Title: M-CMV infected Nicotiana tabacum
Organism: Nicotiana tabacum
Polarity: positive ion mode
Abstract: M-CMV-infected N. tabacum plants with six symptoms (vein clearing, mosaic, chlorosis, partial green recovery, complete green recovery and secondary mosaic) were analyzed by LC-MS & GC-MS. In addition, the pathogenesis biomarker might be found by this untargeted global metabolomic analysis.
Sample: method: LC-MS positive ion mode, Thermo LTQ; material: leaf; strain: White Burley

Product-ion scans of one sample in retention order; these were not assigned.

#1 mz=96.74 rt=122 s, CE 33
96.83/100
95.88/59

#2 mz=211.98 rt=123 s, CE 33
195.14/100
194.17/7
193.14/4
179.01/2
177.04/1

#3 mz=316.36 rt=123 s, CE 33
216.16/100
176.04/13
217.12/9
260.11/4
158.99/4
184.30/3

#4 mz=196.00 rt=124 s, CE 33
163.89/100
178.08/19
163.19/17
121.00/13
179.05/7
181.66/7
177.10/5
133.04/2
88.81/1
151.11/1
111.97/1

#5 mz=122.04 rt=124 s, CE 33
104.89/100
121.96/31
103.94/1

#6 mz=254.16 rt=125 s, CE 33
236.14/100
237.18/6

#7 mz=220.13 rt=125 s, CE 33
201.99/100
89.83/34
184.14/24
116.00/4
174.17/3
71.95/2
203.12/2
166.12/1

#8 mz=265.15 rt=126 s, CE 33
248.17/100
177.03/67
206.00/21
113.97/15
151.94/12
114.99/9
220.17/6
89.11/6
247.26/4
249.13/4
246.10/3
207.05/3
178.07/2
97.91/2
223.36/2
238.73/2

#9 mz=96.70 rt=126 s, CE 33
96.89/100
95.93/49

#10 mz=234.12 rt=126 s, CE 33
216.09/100
217.15/6
198.16/1

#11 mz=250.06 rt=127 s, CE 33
84.04/100
136.09/3
81.88/3

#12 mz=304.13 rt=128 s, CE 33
286.95/100
199.14/19
286.23/15
285.34/6
111.08/2
198.53/2
203.04/2
271.21/2
272.15/1

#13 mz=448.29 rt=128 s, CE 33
259.19/100
301.23/77
430.27/59
406.37/51
284.13/38
319.28/37
302.15/29
431.32/24
260.22/17
407.35/11
277.22/10
388.15/10
285.16/7
413.39/6
402.36/5
320.42/5
432.34/4
389.42/3
303.20/3
385.15/2
363.47/2
216.17/1
278.27/1
230.08/1
414.40/1
403.42/1

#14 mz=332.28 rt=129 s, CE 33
218.95/100
180.00/77
279.08/61
261.02/53
314.73/23
170.01/17
122.00/8
153.01/8
313.31/7
163.00/7
193.08/5
145.15/5
243.25/4
215.07/4
297.26/4
173.10/3
231.15/3
200.79/3
220.10/3
107.02/3
162.10/3
233.19/3
227.12/2
104.95/2
126.86/2
213.98/2
262.13/1
299.93/1
177.17/1
144.34/1
192.18/1
280.13/1
290.41/1
196.92/1

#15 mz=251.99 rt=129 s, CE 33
235.05/100
139.07/4
233.11/3
104.95/3
136.01/2
137.11/2
220.07/2
224.01/1
166.04/1
204.88/1
207.14/1

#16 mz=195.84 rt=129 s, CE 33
163.91/100
178.07/28
163.19/24
177.04/7
181.78/5
178.91/4
88.87/1
167.02/1
181.11/1
134.96/1

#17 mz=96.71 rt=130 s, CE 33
96.87/100
68.95/1

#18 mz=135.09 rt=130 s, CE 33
88.96/100
135.12/31
106.97/4
117.07/3
115.97/2
101.88/1

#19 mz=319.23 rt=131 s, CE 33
277.14/100
284.14/52
302.17/44
301.29/20
278.22/15
285.16/9
303.23/8
234.18/2
259.30/2

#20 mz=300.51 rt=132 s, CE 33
193.23/100
250.31/87
272.16/12
234.16/10
230.19/9
143.18/8
216.11/7
202.22/6
122.95/4
251.26/4
283.17/3
206.33/3
158.93/3
272.93/3
221.82/2
184.23/2
245.28/2
234.86/2
194.24/2
165.11/1
230.85/1
281.12/1

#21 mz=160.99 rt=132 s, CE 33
143.99/100

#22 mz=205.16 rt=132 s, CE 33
187.17/100
186.13/48
170.03/31
168.92/10
149.00/9
187.97/7
83.91/5
174.10/2
177.18/1
171.98/1
158.97/1
172.99/1
135.14/1
109.00/1

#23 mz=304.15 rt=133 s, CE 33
286.76/100
199.11/19
285.19/3
161.09/2
185.02/2
111.06/2

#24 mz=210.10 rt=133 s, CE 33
192.11/100
193.07/42
191.12/25
177.86/1

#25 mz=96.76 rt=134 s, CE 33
96.99/100
78.91/1

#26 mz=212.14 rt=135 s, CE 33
193.07/100
193.96/60
192.08/28
195.12/8

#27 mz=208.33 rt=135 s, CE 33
191.16/100
192.15/64
190.08/27

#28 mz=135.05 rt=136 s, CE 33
88.94/100
135.05/25
107.06/2
117.01/2

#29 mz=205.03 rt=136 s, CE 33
187.97/100
186.93/3
186.01/2

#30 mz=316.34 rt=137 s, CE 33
101.95/100
123.04/32
184.13/10
128.12/5
102.95/4
115.02/4
255.12/3
132.90/3
124.08/2
260.16/1

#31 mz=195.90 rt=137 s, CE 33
163.91/100
163.26/25
178.08/7
181.63/7
177.08/5
178.97/3
135.02/1
149.14/1
167.06/1

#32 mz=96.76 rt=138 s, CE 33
97.00/100
95.99/61

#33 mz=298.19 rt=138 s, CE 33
135.99/100
162.86/7
137.02/3
145.00/2
165.92/2
281.15/2
96.94/1
279.15/1
280.18/1
254.21/1
265.94/1

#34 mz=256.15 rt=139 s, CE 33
239.16/100
237.29/2

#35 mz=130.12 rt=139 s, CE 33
130.09/100
74.02/3

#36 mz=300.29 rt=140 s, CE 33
193.23/100
216.22/22
234.36/18
101.98/9
123.08/9
159.12/6
130.06/4
206.29/3
283.16/3
217.18/3
176.05/2
202.15/1
281.16/1

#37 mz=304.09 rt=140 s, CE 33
286.86/100
199.05/17
173.07/15
285.62/7
145.08/2
110.95/1
268.23/1
271.45/1

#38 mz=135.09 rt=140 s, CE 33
88.94/100
135.12/34
107.01/3
116.96/2
72.93/1
101.91/1
115.87/1

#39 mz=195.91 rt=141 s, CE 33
163.83/100
163.02/15
177.11/6
178.05/5
181.94/4
179.08/3
181.23/2
166.94/1

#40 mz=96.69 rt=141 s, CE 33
97.02/100
95.85/73
